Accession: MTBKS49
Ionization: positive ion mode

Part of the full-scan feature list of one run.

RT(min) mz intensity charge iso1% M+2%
0.35 186.973 2.4e2 - - -
0.72 109.998 1.1e3 - - -
0.72 111.010 5.9e2 - - -
0.72 184.959 5.0e2 1 23 13
0.72 183.962 5.0e2 - - -
0.72 200.969 4.7e2 - - -
0.72 398.904 4.5e2 - - -
0.72 225.986 4.5e2 1 22 9
0.72 224.989 3.9e2 - - -
0.72 640.880 3.1e2 1 66 -
0.72 382.926 3.0e2 - - -
0.72 384.924 2.6e2 - - -
0.72 399.905 2.1e2 - - -
0.72 383.926 2.0e2 - - -
0.72 202.971 2.0e2 - - -
0.72 201.974 1.9e2 - - -
0.72 243.013 1.9e2 - - -
0.73 182.957 1.2e3 - - -
0.73 198.934 1.2e3 - - -
0.73 223.984 1.0e3 - - -
0.73 112.005 6.2e2 - - -
0.73 125.986 5.2e2 - - -
0.73 214.915 4.9e2 - - -
0.73 110.316 4.3e2 - - -
0.73 312.917 4.0e2 1 36 37
0.73 200.971 3.9e2 - - -
0.73 400.902 3.3e2 - - -
0.73 556.857 3.3e2 1 56 62
0.73 128.020 3.3e2 - - -
0.73 572.835 3.2e2 1 34 38
0.73 642.859 3.1e2 1 54 -
0.73 639.883 2.7e2 - - -
0.73 638.877 2.7e2 - - -
0.73 656.857 2.3e2 - - -
0.73 114.989 2.1e2 - - -
0.73 414.880 2.0e2 - - -
0.73 655.861 1.8e2 - - -
0.74 442.874 4.3e2 1 38 40
0.74 151.036 3.0e2 - - -
0.74 458.854 3.0e2 - - -
0.74 199.941 2.9e2 - - -
0.74 200.936 2.7e2 - - -
0.74 426.897 2.3e2 - - -
0.74 654.858 1.9e2 - - -
0.74 528.862 1.9e2 1 49 -
0.74 670.837 1.8e2 1 64 85
0.74 328.895 3.3e2 - - -
0.75 131.128 4.6e2 - - -
0.76 146.166 2.2e2 - - -
0.77 320.862 1.9e3 1 21 46
0.77 338.842 2.3e2 - - -
0.78 336.842 7.7e2 - - -
0.78 404.827 2.7e2 - - -
0.79 380.766 4.5e2 - - -
0.79 488.790 4.2e2 - - -
0.79 464.730 2.9e2 - - -
0.79 490.789 2.0e2 - - -
0.79 504.766 1.9e2 - - -
0.79 572.753 1.8e2 - - -
0.80 290.842 3.1e3 - - -
0.80 292.845 1.2e3 - - -
0.80 632.654 3.5e2 - - -
0.80 548.697 3.2e2 - - -
0.80 526.760 3.0e2 - - -
0.80 124.923 2.8e2 - - -
0.80 710.661 2.5e2 - - -
0.80 442.796 2.1e2 - - -
0.80 274.873 2.0e2 - - -
0.80 382.765 1.8e2 - - -
0.80 542.731 1.7e3 - - -
0.80 458.768 1.3e3 - - -
0.80 122.922 1.2e3 - - -
0.80 208.972 1.1e3 - - -
0.80 544.730 8.8e2 - - -
0.80 460.767 6.0e2 - - -
0.80 208.885 5.0e2 - - -
0.80 626.697 2.8e2 - - -
0.81 222.988 5.8e2 - - -
0.81 210.972 3.7e2 - - -
0.82 309.923 7.1e2 - - -
0.82 296.066 2.7e2 - - -
0.82 222.029 2.3e2 - - -
0.83 139.914 8.7e2 - - -
0.83 175.117 7.5e2 - - -
0.83 846.578 6.5e2 - - -
0.83 747.624 6.2e2 - - -
0.83 848.579 4.5e2 - - -
0.83 242.864 2.8e2 - - -
0.83 141.914 1.8e2 - - -
0.84 240.864 1.0e3 - - -
0.84 543.720 1.0e3 - - -
0.84 341.815 9.6e2 - - -
0.84 745.625 9.2e2 - - -
0.84 442.766 8.4e2 - - -
0.84 185.032 5.2e2 - - -
0.84 545.717 4.8e2 - - -
0.84 133.060 2.6e2 - - -
0.84 515.701 2.1e2 - - -
0.85 104.101 9.4e2 - - -
0.85 105.111 2.3e2 - - -
